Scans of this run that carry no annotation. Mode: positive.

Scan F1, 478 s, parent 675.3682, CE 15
(291.2387 : 59)
(349.1804 : 52)
(422.2036 : 100)
(428.7273 : 45)
(433.1954 : 45)
(476.0984 : 55)
(502.2230 : 52)
(555.0862 : 64)
(558.7905 : 48)
(606.8782 : 70)

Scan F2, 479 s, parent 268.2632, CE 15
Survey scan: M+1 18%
(102.1346 : 20)
(122.0287 : 23)
(145.1072 : 20)
(161.1386 : 22)
(170.1283 : 21)
(184.8183 : 20)
(185.1109 : 22)
(226.0879 : 19)
(238.1105 : 31)
(268.2612 : 100)

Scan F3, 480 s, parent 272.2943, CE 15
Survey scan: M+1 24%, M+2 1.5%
(119.0851 : 54)
(139.8648 : 100)
(148.0868 : 52)
(152.9024 : 46)
(154.8154 : 44)
(184.8882 : 42)
(204.1738 : 50)
(238.9314 : 48)
(269.1370 : 52)
(272.2966 : 48)

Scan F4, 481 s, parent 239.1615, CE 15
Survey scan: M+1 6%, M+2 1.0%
(129.0694 : 73)
(156.8870 : 45)
(184.0748 : 55)
(196.0988 : 100)
(208.1572 : 60)
(219.7607 : 55)

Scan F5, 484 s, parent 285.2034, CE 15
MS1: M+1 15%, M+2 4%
(105.0707 : 73)
(115.0521 : 100)
(115.9625 : 52)
(119.0850 : 58)
(122.0706 : 69)
(242.0316 : 77)
(255.0708 : 73)
(256.0450 : 55)
(270.2447 : 58)
(285.2041 : 95)

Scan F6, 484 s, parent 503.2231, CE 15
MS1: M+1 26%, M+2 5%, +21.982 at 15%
(100.9380 : 11)
(186.9070 : 9)
(224.0288 : 9)
(254.9416 : 11)
(291.1343 : 9)
(297.8303 : 100)
(372.7914 : 10)
(417.9242 : 8)
(462.2613 : 9)
(503.2249 : 30)

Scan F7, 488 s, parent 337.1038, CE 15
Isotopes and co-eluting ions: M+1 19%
(151.9063 : 15)
(252.0554 : 42)
(280.8356 : 26)
(293.8379 : 13)
(301.9487 : 13)
(314.0290 : 13)
(314.7660 : 14)
(326.8752 : 14)
(334.1223 : 100)
(337.1031 : 85)

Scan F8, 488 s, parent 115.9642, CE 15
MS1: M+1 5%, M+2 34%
(113.2320 : 100)

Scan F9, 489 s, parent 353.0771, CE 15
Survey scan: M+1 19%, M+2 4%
(108.0446 : 65)
(129.0718 : 51)
(152.8182 : 55)
(164.8747 : 88)
(199.1089 : 100)
(209.1084 : 67)
(225.0438 : 57)
(241.1022 : 71)
(281.0609 : 94)
(293.1475 : 76)

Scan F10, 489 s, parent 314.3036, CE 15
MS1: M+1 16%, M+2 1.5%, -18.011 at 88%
(121.1043 : 45)
(141.0707 : 100)
(143.0744 : 81)
(158.0271 : 48)
(175.0318 : 81)
(186.0977 : 91)
(219.9737 : 57)
(296.2926 : 83)
(298.1039 : 67)
(299.2031 : 72)

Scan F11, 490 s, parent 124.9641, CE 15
(124.0854 : 33)
(125.0824 : 100)

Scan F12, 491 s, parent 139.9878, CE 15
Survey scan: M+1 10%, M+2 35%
(103.9554 : 33)
(110.1127 : 41)
(113.8756 : 27)
(120.0668 : 42)
(122.9111 : 100)

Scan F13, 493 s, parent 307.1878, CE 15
(118.9183 : 52)
(133.0754 : 72)
(161.0976 : 80)
(164.1073 : 48)
(207.0403 : 56)
(209.8696 : 61)
(224.8244 : 100)
(273.1851 : 63)
(291.1924 : 76)
(299.8446 : 61)

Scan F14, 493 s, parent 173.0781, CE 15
(118.0651 : 100)
(131.0479 : 50)
(133.9288 : 56)
(135.9292 : 79)
(143.0191 : 71)
(154.0893 : 53)

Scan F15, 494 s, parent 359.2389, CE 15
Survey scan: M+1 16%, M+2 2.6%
(117.1217 : 1)
(191.2196 : 1)
(192.0970 : 1)
(230.2141 : 1)
(266.7993 : 1)
(292.6895 : 1)
(317.6660 : 1)
(319.3802 : 1)
(340.0833 : 1)
(359.2400 : 100)

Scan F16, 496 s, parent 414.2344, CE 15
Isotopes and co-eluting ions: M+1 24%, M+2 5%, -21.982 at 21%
(219.0635 : 24)
(301.1342 : 36)
(342.1642 : 54)
(371.1577 : 29)
(380.1776 : 27)
(414.2345 : 100)

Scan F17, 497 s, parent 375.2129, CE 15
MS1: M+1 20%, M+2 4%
(137.9908 : 26)
(166.9503 : 24)
(171.1159 : 62)
(176.8932 : 23)
(183.1122 : 28)
(206.1100 : 69)
(217.0781 : 43)
(272.8358 : 27)
(303.7539 : 27)
(319.7898 : 100)

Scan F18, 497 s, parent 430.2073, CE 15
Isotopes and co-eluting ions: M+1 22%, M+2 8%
(216.8414 : 45)
(253.9276 : 34)
(255.0944 : 100)
(321.0925 : 25)
(388.1452 : 43)
(430.2123 : 48)

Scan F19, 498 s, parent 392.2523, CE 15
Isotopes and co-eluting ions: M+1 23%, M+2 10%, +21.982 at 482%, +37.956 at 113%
(131.0515 : 49)
(149.0236 : 100)
(150.0283 : 56)
(199.1117 : 49)
(334.2722 : 51)
(347.1327 : 49)
(351.4281 : 72)
(353.1460 : 51)
(367.1382 : 51)
(375.1601 : 72)

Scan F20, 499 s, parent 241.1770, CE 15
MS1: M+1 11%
(104.9032 : 34)
(113.1148 : 100)
(136.0403 : 30)
(153.1832 : 34)
(158.9035 : 22)
(183.9678 : 63)
(189.7957 : 27)
(199.2487 : 22)
(210.9934 : 26)
(226.0022 : 23)

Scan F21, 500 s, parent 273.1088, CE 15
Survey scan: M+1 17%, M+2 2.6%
(117.9598 : 98)
(119.9548 : 60)
(120.0841 : 60)
(131.9669 : 100)
(143.0844 : 55)
(149.9082 : 51)
(159.8213 : 53)
(177.1347 : 56)
(190.8828 : 95)
(243.1715 : 53)

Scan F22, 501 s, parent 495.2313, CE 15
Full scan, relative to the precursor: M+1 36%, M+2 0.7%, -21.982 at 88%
(104.9938 : 35)
(139.1357 : 100)
(161.9499 : 29)
(187.1147 : 37)
(318.8886 : 49)
(323.2994 : 44)
(430.2124 : 28)
(437.2313 : 38)
(495.2258 : 95)
(495.2376 : 72)

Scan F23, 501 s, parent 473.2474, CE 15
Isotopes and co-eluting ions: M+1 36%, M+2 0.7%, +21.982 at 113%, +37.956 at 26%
(138.9657 : 35)
(183.0748 : 34)
(185.1215 : 100)
(216.8492 : 27)
(311.0822 : 48)
(329.8051 : 31)
(394.2474 : 35)
(403.1453 : 53)
(425.0627 : 26)
(458.2298 : 39)

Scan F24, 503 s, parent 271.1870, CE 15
(116.1178 : 72)
(127.9211 : 73)
(153.8504 : 51)
(171.8227 : 75)
(187.1063 : 52)
(196.1768 : 100)
(217.0855 : 79)
(223.0968 : 94)
(251.7681 : 57)
(254.8260 : 54)

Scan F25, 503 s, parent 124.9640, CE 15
(109.4108 : 100)
(112.5598 : 86)

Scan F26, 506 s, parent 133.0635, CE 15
(118.0681 : 71)
(133.0618 : 100)

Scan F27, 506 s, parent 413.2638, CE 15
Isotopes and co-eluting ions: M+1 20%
(109.0736 : 42)
(116.0722 : 48)
(161.0977 : 36)
(162.1354 : 27)
(211.9330 : 46)
(248.9880 : 27)
(253.1907 : 36)
(275.1638 : 58)
(295.2619 : 100)
(350.2892 : 33)

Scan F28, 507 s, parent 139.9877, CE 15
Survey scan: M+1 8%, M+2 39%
(100.9205 : 54)
(120.9436 : 100)
(128.9072 : 49)
(136.8738 : 97)

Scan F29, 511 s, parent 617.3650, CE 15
(243.1207 : 10)
(282.7674 : 41)
(356.9070 : 8)
(376.8770 : 7)
(409.8142 : 7)
(413.4306 : 7)
(547.2005 : 7)
(587.1279 : 8)
(615.8450 : 7)
(617.3670 : 100)

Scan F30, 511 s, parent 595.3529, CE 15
(233.9704 : 4)
(273.1339 : 4)
(289.0794 : 27)
(348.8064 : 5)
(360.7919 : 4)
(419.2783 : 5)
(545.3718 : 5)
(581.2045 : 19)
(581.5915 : 4)
(595.3532 : 100)

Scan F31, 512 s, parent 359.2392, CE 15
(140.9591 : 4)
(141.8799 : 8)
(199.1485 : 4)
(205.9894 : 5)
(223.1073 : 4)
(260.7933 : 5)
(284.1104 : 6)
(359.2379 : 100)

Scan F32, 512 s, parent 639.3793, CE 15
(295.3060 : 39)
(306.9420 : 36)
(394.9060 : 42)
(398.7079 : 33)
(406.3109 : 36)
(434.2433 : 36)
(507.7743 : 44)
(566.7163 : 36)
(621.6001 : 100)
(639.3824 : 46)

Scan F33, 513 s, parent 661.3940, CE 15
(162.9035 : 65)
(284.8181 : 100)
(315.1947 : 46)
(375.1941 : 42)
(389.1815 : 40)
(461.1419 : 40)
(566.9639 : 91)
(630.3271 : 56)
(647.3584 : 63)
(661.3969 : 67)

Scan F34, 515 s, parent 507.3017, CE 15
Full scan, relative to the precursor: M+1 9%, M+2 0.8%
(106.9405 : 28)
(110.0180 : 28)
(181.9586 : 24)
(336.8248 : 25)
(354.0257 : 25)
(458.9507 : 23)
(478.5645 : 24)
(495.9486 : 29)
(503.7592 : 33)
(507.2977 : 100)

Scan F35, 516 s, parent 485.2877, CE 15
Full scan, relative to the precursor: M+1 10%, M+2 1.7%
(153.8702 : 27)
(170.1029 : 40)
(177.1145 : 20)
(184.8860 : 19)
(319.1889 : 31)
(398.4207 : 24)
(442.8900 : 28)
(443.1145 : 20)
(450.5511 : 22)
(485.2909 : 100)

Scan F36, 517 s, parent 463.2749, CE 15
(160.1203 : 10)
(187.0253 : 8)
(318.7513 : 8)
(355.0722 : 8)
(363.6888 : 100)
(389.0642 : 14)
(391.7971 : 11)
(392.2128 : 10)
(448.1020 : 10)
(463.2758 : 84)

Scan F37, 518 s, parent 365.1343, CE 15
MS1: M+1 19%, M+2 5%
(112.0839 : 25)
(170.9418 : 19)
(198.0937 : 18)
(248.1205 : 16)
(267.8582 : 22)
(315.1817 : 18)
(321.2495 : 24)
(324.3241 : 80)
(324.3318 : 18)
(365.1310 : 100)

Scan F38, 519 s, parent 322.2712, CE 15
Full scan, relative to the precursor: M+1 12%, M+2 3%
(112.0885 : 41)
(114.0062 : 47)
(152.8197 : 39)
(172.9303 : 47)
(246.7429 : 45)
(262.3286 : 53)
(274.0194 : 65)
(274.0811 : 60)
(291.1200 : 65)
(303.9280 : 100)

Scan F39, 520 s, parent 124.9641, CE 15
(103.4912 : 22)
(103.5860 : 100)

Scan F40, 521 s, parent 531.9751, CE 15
(131.9709 : 40)
(184.8857 : 45)
(331.9012 : 52)
(333.2492 : 40)
(358.2408 : 35)
(368.6750 : 36)
(419.2232 : 100)
(442.3111 : 81)
(495.9452 : 45)
(531.9734 : 74)

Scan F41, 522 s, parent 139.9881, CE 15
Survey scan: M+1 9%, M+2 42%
(114.8566 : 36)
(121.8878 : 44)
(122.9950 : 53)
(134.1111 : 36)
(136.8432 : 100)

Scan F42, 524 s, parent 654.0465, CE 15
(300.8901 : 2)
(429.0428 : 2)
(488.5034 : 2)
(573.3365 : 2)
(625.3612 : 2)
(626.0231 : 2)
(628.5068 : 3)
(631.0299 : 3)
(631.1890 : 2)
(654.0458 : 100)

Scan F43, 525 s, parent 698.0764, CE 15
(639.7083 : 40)
(654.3706 : 51)
(654.3849 : 46)
(655.0357 : 27)
(655.0581 : 29)
(669.0757 : 24)
(669.7295 : 37)
(670.0211 : 23)
(674.3715 : 30)
(698.0706 : 100)

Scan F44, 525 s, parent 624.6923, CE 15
(418.2258 : 1)
(455.2034 : 1)
(551.3012 : 1)
(578.5883 : 1)
(580.9997 : 2)
(581.0101 : 1)
(596.6773 : 1)
(599.5897 : 1)
(619.8820 : 1)
(624.6951 : 100)

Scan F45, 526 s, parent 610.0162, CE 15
(421.2185 : 1)
(501.8159 : 2)
(507.2808 : 1)
(515.2717 : 1)
(551.2948 : 1)
(566.6737 : 1)
(573.3206 : 1)
(581.3287 : 2)
(582.0023 : 1)
(610.0199 : 100)

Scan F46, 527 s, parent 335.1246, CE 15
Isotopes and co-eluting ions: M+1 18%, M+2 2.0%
(107.8963 : 12)
(126.8568 : 13)
(134.8669 : 12)
(152.0554 : 15)
(176.0119 : 14)
(233.0930 : 15)
(251.1292 : 13)
(320.9204 : 13)
(329.9708 : 14)
(335.1230 : 100)

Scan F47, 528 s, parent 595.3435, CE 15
(491.2837 : 1)
(534.1721 : 1)
(551.3173 : 1)
(563.9766 : 1)
(565.4037 : 1)
(565.6530 : 1)
(566.3247 : 2)
(582.9772 : 1)
(590.7058 : 1)
(595.3436 : 100)

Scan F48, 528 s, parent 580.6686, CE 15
(243.1169 : 1)
(451.2312 : 1)
(463.2535 : 1)
(504.7733 : 1)
(509.3551 : 1)
(529.1597 : 1)
(551.3133 : 1)
(552.3453 : 1)
(561.6812 : 1)
(580.6698 : 100)

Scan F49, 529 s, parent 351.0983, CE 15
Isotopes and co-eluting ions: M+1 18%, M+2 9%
(147.0813 : 91)
(157.0659 : 41)
(164.8774 : 64)
(202.0288 : 64)
(221.8797 : 61)
(225.8089 : 82)
(230.1373 : 100)
(289.7926 : 57)
(312.2064 : 61)
(313.1841 : 43)

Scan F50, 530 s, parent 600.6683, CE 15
(109.1034 : 23)
(311.2913 : 36)
(504.3032 : 29)
(536.6324 : 30)
(580.6714 : 100)
(581.0027 : 62)
(581.0145 : 51)
(581.3295 : 43)
(600.6617 : 67)
(600.6725 : 86)

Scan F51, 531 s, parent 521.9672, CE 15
(231.0260 : 1)
(271.1485 : 1)
(375.2030 : 1)
(427.2126 : 1)
(455.8672 : 1)
(457.2817 : 1)
(471.2504 : 1)
(472.7582 : 1)
(507.2711 : 2)
(521.9681 : 100)

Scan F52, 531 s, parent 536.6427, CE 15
(407.7034 : 2)
(450.1873 : 2)
(454.9049 : 8)
(463.2527 : 2)
(505.7394 : 1)
(522.2206 : 2)
(523.1362 : 3)
(527.4777 : 2)
(532.2743 : 2)
(536.6422 : 100)

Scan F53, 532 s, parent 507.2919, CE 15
(133.0873 : 2)
(176.0210 : 5)
(183.1005 : 2)
(203.0548 : 2)
(457.2758 : 4)
(460.7270 : 2)
(468.2601 : 2)
(473.5762 : 3)
(488.2806 : 2)
(507.2932 : 100)

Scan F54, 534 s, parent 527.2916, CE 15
(299.8122 : 22)
(365.1079 : 35)
(388.3882 : 22)
(479.2476 : 22)
(491.7238 : 19)
(507.2863 : 100)
(507.6161 : 22)
(511.2913 : 26)
(511.6217 : 31)
(515.7869 : 23)

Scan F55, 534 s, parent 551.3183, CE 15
(315.1789 : 4)
(472.2492 : 5)
(489.5335 : 2)
(492.7176 : 3)
(508.4260 : 3)
(512.1609 : 3)
(515.7675 : 3)
(526.4167 : 2)
(546.2205 : 7)
(551.3187 : 100)

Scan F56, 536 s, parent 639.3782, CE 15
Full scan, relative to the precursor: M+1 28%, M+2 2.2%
(419.2250 : 1)
(567.3019 : 1)
(639.3797 : 100)

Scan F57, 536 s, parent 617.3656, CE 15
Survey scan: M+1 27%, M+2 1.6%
(574.3099 : 1)
(617.3660 : 100)

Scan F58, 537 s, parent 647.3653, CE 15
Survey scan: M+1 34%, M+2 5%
(200.8651 : 4)
(247.2084 : 4)
(299.1944 : 4)
(451.2316 : 5)
(466.7514 : 6)
(617.3522 : 5)
(617.3760 : 7)
(624.6938 : 4)
(625.7043 : 4)
(647.3643 : 100)

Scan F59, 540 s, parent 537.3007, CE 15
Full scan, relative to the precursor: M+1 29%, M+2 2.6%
(216.8359 : 23)
(271.1546 : 35)
(302.1457 : 26)
(451.4159 : 31)
(483.5655 : 30)
(485.8724 : 29)
(507.3022 : 67)
(510.2690 : 29)
(537.2968 : 87)
(537.3077 : 100)

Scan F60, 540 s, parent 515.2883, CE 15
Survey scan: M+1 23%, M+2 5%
(133.0876 : 11)
(247.2101 : 11)
(260.7959 : 100)
(287.1433 : 12)
(315.1802 : 10)
(463.2585 : 9)
(480.2512 : 9)
(485.2870 : 59)
(495.2511 : 12)
(515.2884 : 43)

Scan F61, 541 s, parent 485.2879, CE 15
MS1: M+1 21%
(141.0501 : 1)
(331.1695 : 1)
(375.1899 : 1)
(375.2012 : 1)
(419.2233 : 2)
(422.7166 : 1)
(435.2178 : 1)
(463.2452 : 1)
(463.2538 : 1)
(485.2872 : 100)

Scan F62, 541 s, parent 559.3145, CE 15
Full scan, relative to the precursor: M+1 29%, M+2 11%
(147.0806 : 14)
(200.1336 : 20)
(263.1496 : 13)
(280.9622 : 14)
(331.1824 : 18)
(442.6956 : 22)
(509.8270 : 16)
(526.8005 : 18)
(529.8097 : 20)
(559.3141 : 100)

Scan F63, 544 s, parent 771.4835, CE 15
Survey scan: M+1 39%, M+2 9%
(685.3737 : 1)
(771.4838 : 100)

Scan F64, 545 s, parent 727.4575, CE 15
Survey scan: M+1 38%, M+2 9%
(641.3481 : 2)
(727.4575 : 100)

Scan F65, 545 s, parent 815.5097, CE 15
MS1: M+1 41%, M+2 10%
(265.0477 : 1)
(334.4148 : 1)
(377.1485 : 1)
(623.0485 : 1)
(654.4106 : 1)
(720.7444 : 1)
(720.9321 : 1)
(778.4677 : 1)
(789.5046 : 1)
(815.5097 : 100)

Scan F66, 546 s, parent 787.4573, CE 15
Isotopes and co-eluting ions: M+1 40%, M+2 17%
(200.8409 : 1)
(384.8204 : 1)
(579.7669 : 1)
(652.6177 : 1)
(681.2548 : 1)
(697.9077 : 1)
(706.3971 : 1)
(728.4573 : 1)
(756.9543 : 2)
(787.4586 : 100)

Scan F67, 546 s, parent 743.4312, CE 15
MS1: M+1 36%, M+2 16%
(355.4146 : 1)
(418.0984 : 1)
(549.4620 : 1)
(550.2290 : 1)
(599.3921 : 1)
(683.0505 : 1)
(712.4244 : 1)
(728.0501 : 1)
(738.1930 : 1)
(743.4312 : 100)

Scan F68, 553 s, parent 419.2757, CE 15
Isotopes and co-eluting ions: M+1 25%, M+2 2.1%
(199.1018 : 2)
(216.8351 : 4)
(241.9229 : 4)
(271.2155 : 3)
(293.1328 : 3)
(337.1731 : 3)
(337.2072 : 6)
(347.1877 : 3)
(376.2575 : 3)
(419.2739 : 100)

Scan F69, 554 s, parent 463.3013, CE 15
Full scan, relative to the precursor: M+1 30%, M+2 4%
(150.9731 : 2)
(222.0735 : 2)
(272.0909 : 3)
(274.0917 : 2)
(291.1089 : 2)
(337.1567 : 8)
(338.1625 : 2)
(412.6884 : 2)
(458.7303 : 2)
(463.3006 : 100)

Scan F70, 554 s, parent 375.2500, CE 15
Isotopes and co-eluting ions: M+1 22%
(125.0709 : 18)
(135.0642 : 22)
(187.0034 : 12)
(250.8443 : 13)
(274.1936 : 19)
(283.3078 : 16)
(299.2391 : 15)
(308.1512 : 21)
(375.2455 : 83)
(375.2545 : 100)

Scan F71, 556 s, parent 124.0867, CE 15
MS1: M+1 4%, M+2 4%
(103.8819 : 76)
(108.2645 : 100)

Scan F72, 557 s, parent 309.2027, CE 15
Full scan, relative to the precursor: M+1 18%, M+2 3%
(107.0851 : 57)
(146.1041 : 45)
(181.0916 : 48)
(185.9445 : 100)
(225.9180 : 45)
(251.0529 : 55)
(251.1115 : 85)
(269.1105 : 62)
(284.0624 : 92)
(292.1735 : 80)

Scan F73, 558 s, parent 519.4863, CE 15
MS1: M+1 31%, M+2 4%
(125.0978 : 62)
(132.0848 : 85)
(184.8884 : 64)
(200.8627 : 100)
(350.9081 : 56)
(416.2267 : 61)
(446.3922 : 53)
(446.3993 : 68)
(447.4026 : 69)
(492.5826 : 79)

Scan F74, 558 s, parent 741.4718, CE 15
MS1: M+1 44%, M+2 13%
(216.8363 : 2)
(218.9831 : 3)
(250.9854 : 3)
(260.0526 : 2)
(395.0723 : 2)
(450.6681 : 2)
(552.4265 : 3)
(641.3457 : 5)
(642.3511 : 3)
(741.4730 : 100)

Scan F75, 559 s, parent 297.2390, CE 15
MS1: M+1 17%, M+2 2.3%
(111.0691 : 35)
(132.0813 : 24)
(145.9377 : 27)
(150.0281 : 27)
(157.0870 : 25)
(201.9480 : 21)
(220.8340 : 21)
(239.1282 : 23)
(281.8713 : 24)
(297.2379 : 100)

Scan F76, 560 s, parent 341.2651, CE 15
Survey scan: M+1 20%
(112.1114 : 6)
(148.9608 : 8)
(164.0935 : 7)
(169.0928 : 6)
(196.1207 : 8)
(202.8373 : 8)
(248.0020 : 6)
(280.2715 : 10)
(330.2389 : 6)
(341.2654 : 100)

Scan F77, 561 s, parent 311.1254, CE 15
(108.0535 : 41)
(137.1301 : 45)
(163.1095 : 39)
(174.0674 : 36)
(224.1170 : 59)
(235.9319 : 45)
(239.9990 : 55)
(252.9449 : 50)
(255.1642 : 100)
(275.0948 : 38)

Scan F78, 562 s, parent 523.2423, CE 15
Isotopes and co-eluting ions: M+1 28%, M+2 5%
(109.1024 : 68)
(124.9992 : 73)
(184.0746 : 75)
(207.1172 : 62)
(219.1781 : 85)
(254.8974 : 73)
(263.0499 : 65)
(382.2916 : 65)
(506.3595 : 73)
(523.2463 : 100)

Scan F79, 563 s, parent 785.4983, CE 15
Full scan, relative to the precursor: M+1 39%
(227.1279 : 32)
(297.9457 : 30)
(307.1917 : 65)
(371.2151 : 52)
(434.9082 : 35)
(495.8660 : 31)
(582.7275 : 49)
(591.6729 : 33)
(671.8915 : 42)
(785.4984 : 100)

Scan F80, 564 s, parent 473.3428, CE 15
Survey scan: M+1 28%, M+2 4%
(213.0707 : 1)
(295.8038 : 1)
(309.0168 : 1)
(338.8047 : 1)
(365.8776 : 1)
(411.1273 : 1)
(419.8115 : 1)
(436.9898 : 1)
(464.4834 : 1)
(473.3427 : 100)

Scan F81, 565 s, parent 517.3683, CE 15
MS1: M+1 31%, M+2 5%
(224.8418 : 4)
(316.2933 : 3)
(345.1501 : 5)
(381.3515 : 5)
(384.9854 : 4)
(432.8739 : 6)
(435.1962 : 3)
(439.2389 : 4)
(515.7427 : 4)
(517.3670 : 100)

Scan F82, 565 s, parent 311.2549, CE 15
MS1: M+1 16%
(149.0858 : 39)
(171.1530 : 39)
(183.1034 : 39)
(191.1172 : 33)
(193.0794 : 24)
(201.1010 : 67)
(224.1070 : 25)
(244.1031 : 37)
(269.0279 : 38)
(311.2566 : 100)

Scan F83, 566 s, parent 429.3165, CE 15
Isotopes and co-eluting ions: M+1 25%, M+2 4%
(102.0908 : 2)
(124.9903 : 2)
(150.1257 : 2)
(175.0349 : 2)
(293.0540 : 2)
(372.1395 : 2)
(379.1295 : 2)
(390.2737 : 3)
(405.4102 : 2)
(429.3171 : 100)

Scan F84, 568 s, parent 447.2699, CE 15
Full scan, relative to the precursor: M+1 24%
(237.1332 : 3)
(238.8851 : 3)
(242.0654 : 3)
(256.0782 : 4)
(284.0685 : 6)
(284.0764 : 5)
(393.1316 : 5)
(402.6529 : 3)
(434.1252 : 3)
(447.2691 : 100)

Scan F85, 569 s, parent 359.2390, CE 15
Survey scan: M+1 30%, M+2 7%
(124.0490 : 7)
(233.9450 : 10)
(240.1711 : 17)
(258.1142 : 7)
(272.1016 : 14)
(279.8458 : 8)
(284.2981 : 9)
(329.2996 : 12)
(332.1278 : 10)
(359.2368 : 100)

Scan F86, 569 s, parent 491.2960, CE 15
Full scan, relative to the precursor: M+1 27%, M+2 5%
(124.1111 : 23)
(159.1201 : 26)
(220.0319 : 28)
(237.1126 : 24)
(324.7306 : 25)
(387.3066 : 28)
(434.6940 : 23)
(475.2839 : 22)
(491.2894 : 100)
(491.3016 : 91)

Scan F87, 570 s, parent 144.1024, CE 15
(133.0625 : 100)

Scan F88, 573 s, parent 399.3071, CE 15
(122.0835 : 15)
(266.7975 : 10)
(283.2627 : 20)
(292.3628 : 12)
(326.7880 : 42)
(339.2518 : 14)
(348.0309 : 12)
(380.8815 : 12)
(390.7750 : 14)
(399.3105 : 100)

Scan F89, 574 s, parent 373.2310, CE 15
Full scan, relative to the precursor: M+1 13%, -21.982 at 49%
(200.8662 : 65)
(245.1215 : 84)
(256.2421 : 84)
(269.1116 : 100)
(278.1781 : 81)
(299.9623 : 70)
(327.2276 : 100)
(356.7491 : 63)
(360.4237 : 65)
(365.1325 : 95)

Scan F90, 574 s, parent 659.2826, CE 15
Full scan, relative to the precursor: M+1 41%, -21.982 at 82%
(128.9895 : 53)
(184.8893 : 65)
(232.8048 : 92)
(303.8811 : 100)
(325.9555 : 48)
(460.2813 : 50)
(501.9174 : 48)
(558.5067 : 69)
(614.6886 : 50)
(659.2793 : 71)

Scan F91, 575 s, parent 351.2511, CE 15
(115.0976 : 56)
(142.9409 : 51)
(177.1660 : 42)
(194.0967 : 42)
(213.1244 : 60)
(216.8319 : 46)
(224.0347 : 50)
(230.1431 : 90)
(311.2592 : 100)
(311.8250 : 68)

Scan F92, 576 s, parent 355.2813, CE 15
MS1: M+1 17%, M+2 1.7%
(108.8749 : 4)
(158.1856 : 4)
(207.9931 : 4)
(251.3027 : 3)
(257.1006 : 3)
(305.6842 : 5)
(326.6515 : 7)
(340.8718 : 5)
(349.7644 : 4)
(355.2802 : 100)

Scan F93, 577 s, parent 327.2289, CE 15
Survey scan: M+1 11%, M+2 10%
(112.9617 : 35)
(131.0761 : 33)
(142.0745 : 54)
(186.2219 : 39)
(196.1207 : 43)
(219.9389 : 48)
(230.0686 : 100)
(238.8987 : 41)
(280.1570 : 46)
(282.1496 : 56)

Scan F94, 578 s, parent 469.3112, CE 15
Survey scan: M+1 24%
(104.9921 : 8)
(106.9490 : 15)
(163.0343 : 6)
(170.9432 : 17)
(184.8941 : 7)
(238.1249 : 9)
(328.6917 : 8)
(354.2731 : 7)
(469.3084 : 100)
(469.3171 : 45)

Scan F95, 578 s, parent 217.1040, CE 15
(122.0857 : 58)
(123.0910 : 55)
(175.0840 : 37)
(176.1221 : 60)
(177.0465 : 100)
(179.1292 : 32)
(189.1382 : 31)
(192.1205 : 34)
(202.1221 : 39)
(217.1026 : 47)

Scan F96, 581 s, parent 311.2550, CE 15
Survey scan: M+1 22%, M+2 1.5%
(106.8536 : 27)
(138.0891 : 53)
(173.0569 : 43)
(175.1224 : 74)
(185.1051 : 74)
(210.1008 : 63)
(228.1496 : 69)
(265.0174 : 34)
(271.1468 : 65)
(311.2566 : 100)

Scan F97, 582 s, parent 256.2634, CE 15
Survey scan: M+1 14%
(146.0750 : 19)
(155.0498 : 15)
(157.0772 : 18)
(162.0894 : 20)
(174.0790 : 18)
(177.0357 : 15)
(201.1010 : 19)
(223.0876 : 19)
(241.0878 : 16)
(256.2607 : 100)

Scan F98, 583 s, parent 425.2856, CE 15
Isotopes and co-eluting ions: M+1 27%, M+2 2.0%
(140.0652 : 26)
(203.0678 : 35)
(209.2178 : 27)
(220.8317 : 29)
(270.8989 : 32)
(289.1280 : 63)
(322.8639 : 23)
(324.3235 : 26)
(340.0168 : 35)
(425.2817 : 100)

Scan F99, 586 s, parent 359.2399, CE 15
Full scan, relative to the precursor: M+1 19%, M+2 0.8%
(158.0961 : 7)
(159.0067 : 9)
(195.0910 : 5)
(224.9943 : 5)
(225.0374 : 11)
(262.1224 : 5)
(309.2245 : 6)
(313.2034 : 6)
(356.8727 : 5)
(359.2406 : 100)

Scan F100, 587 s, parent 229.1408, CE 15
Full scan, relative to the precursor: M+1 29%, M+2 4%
(121.0729 : 62)
(131.0584 : 50)
(147.0938 : 55)
(149.0811 : 50)
(156.0905 : 100)
(170.0721 : 98)
(172.0842 : 55)
(174.1280 : 76)
(205.1660 : 81)
(213.1127 : 60)

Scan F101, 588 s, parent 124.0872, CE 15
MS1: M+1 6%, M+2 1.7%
(105.9077 : 68)
(106.9322 : 36)
(119.1233 : 43)
(121.9511 : 72)
(124.0846 : 100)

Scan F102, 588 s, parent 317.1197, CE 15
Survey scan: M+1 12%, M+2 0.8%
(107.0579 : 42)
(116.9515 : 40)
(129.0496 : 36)
(136.0865 : 38)
(173.1259 : 33)
(184.8905 : 100)
(205.1072 : 27)
(205.9909 : 35)
(228.8123 : 25)
(278.1502 : 26)

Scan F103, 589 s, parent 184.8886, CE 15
(100.9581 : 100)
(126.0903 : 68)
(131.0579 : 77)
(144.0780 : 68)
(169.1318 : 94)
(170.1096 : 64)

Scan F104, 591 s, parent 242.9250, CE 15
(101.0397 : 64)
(124.0866 : 75)
(128.0602 : 100)
(129.0688 : 56)
(145.0755 : 56)
(148.0867 : 67)
(160.0885 : 50)
(162.1043 : 78)
(174.0918 : 61)
(184.0861 : 75)

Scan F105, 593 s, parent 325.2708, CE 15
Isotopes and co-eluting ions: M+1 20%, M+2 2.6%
(117.9620 : 23)
(184.0994 : 32)
(186.2198 : 29)
(224.0303 : 24)
(230.7748 : 25)
(236.1107 : 22)
(243.8859 : 22)
(251.9366 : 21)
(293.0952 : 23)
(325.2707 : 100)

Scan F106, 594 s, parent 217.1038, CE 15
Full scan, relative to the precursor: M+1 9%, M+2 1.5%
(105.0683 : 25)
(116.0518 : 32)
(133.0764 : 100)
(143.0766 : 57)
(146.0831 : 25)
(150.0833 : 41)
(162.1033 : 35)
(164.1103 : 37)
(173.0204 : 43)
(193.0900 : 37)

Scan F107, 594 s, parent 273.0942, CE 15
(144.0874 : 70)
(168.0637 : 34)
(180.0787 : 55)
(190.0975 : 52)
(204.1528 : 52)
(216.8382 : 59)
(218.9870 : 50)
(227.9845 : 59)
(230.1362 : 66)
(273.0974 : 100)

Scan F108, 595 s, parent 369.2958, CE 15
(104.9714 : 5)
(181.0507 : 4)
(218.1081 : 4)
(220.9908 : 6)
(263.2394 : 6)
(265.1252 : 7)
(281.2894 : 4)
(314.2039 : 4)
(360.0174 : 6)
(369.2965 : 100)

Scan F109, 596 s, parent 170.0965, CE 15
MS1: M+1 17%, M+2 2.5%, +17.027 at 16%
(105.1220 : 35)
(130.0695 : 36)
(136.0160 : 33)
(144.0780 : 56)
(144.0856 : 94)
(145.0387 : 66)
(146.1331 : 41)
(158.0846 : 49)
(162.8751 : 40)
(170.0970 : 100)

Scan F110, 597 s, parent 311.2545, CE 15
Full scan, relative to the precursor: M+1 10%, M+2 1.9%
(130.9704 : 77)
(155.9651 : 60)
(172.1122 : 100)
(178.9836 : 86)
(186.7733 : 57)
(218.0027 : 60)
(238.1066 : 80)
(271.1614 : 100)
(273.0974 : 54)
(274.1351 : 60)

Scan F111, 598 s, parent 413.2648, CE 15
(118.9692 : 35)
(187.0879 : 48)
(297.2443 : 35)
(329.9050 : 40)
(334.8809 : 60)
(347.1669 : 40)
(371.8371 : 33)
(373.4039 : 100)
(403.2442 : 92)
(405.8305 : 50)

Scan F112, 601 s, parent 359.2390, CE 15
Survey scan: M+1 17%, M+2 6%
(195.8334 : 9)
(224.9824 : 11)
(237.2071 : 6)
(258.0841 : 6)
(262.9986 : 9)
(268.2988 : 6)
(284.1006 : 8)
(292.3364 : 7)
(298.6930 : 9)
(359.2379 : 100)

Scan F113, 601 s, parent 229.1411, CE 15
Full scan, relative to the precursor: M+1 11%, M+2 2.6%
(107.0635 : 47)
(125.0831 : 37)
(148.0871 : 28)
(148.0912 : 66)
(149.1099 : 46)
(156.0831 : 100)
(171.1159 : 35)
(174.1267 : 55)
(197.1227 : 34)
(202.1049 : 52)

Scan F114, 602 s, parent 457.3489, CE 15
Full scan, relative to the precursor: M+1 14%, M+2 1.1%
(126.9749 : 10)
(212.9534 : 10)
(225.7841 : 13)
(246.7635 : 18)
(254.8766 : 10)
(389.1511 : 11)
(410.9852 : 13)
(417.1138 : 10)
(417.8639 : 9)
(457.3488 : 100)

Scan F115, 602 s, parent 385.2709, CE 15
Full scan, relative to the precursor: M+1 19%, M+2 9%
(129.9095 : 41)
(147.0910 : 41)
(165.1406 : 76)
(215.0882 : 67)
(229.0816 : 43)
(239.7621 : 100)
(265.1953 : 45)
(268.0968 : 39)
(344.7567 : 45)
(382.6978 : 82)

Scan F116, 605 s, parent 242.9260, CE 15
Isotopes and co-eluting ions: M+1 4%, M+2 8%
(103.0683 : 53)
(110.0717 : 49)
(117.8378 : 47)
(124.0864 : 75)
(145.0928 : 61)
(160.0731 : 67)
(163.0621 : 57)
(214.1337 : 100)
(229.0971 : 80)
(241.0893 : 47)

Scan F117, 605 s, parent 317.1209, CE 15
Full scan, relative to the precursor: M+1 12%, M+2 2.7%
(114.0895 : 14)
(119.0160 : 17)
(131.0235 : 20)
(167.0011 : 14)
(174.1079 : 16)
(211.1348 : 15)
(225.1258 : 27)
(271.1156 : 14)
(291.1229 : 20)
(317.1220 : 100)

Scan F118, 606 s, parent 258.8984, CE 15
(115.0556 : 56)
(126.9536 : 54)
(143.0809 : 38)
(146.1041 : 62)
(150.0668 : 36)
(163.1101 : 100)
(177.0799 : 95)
(192.0783 : 87)
(230.1462 : 41)

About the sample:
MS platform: Waters SYNAPT G2-S
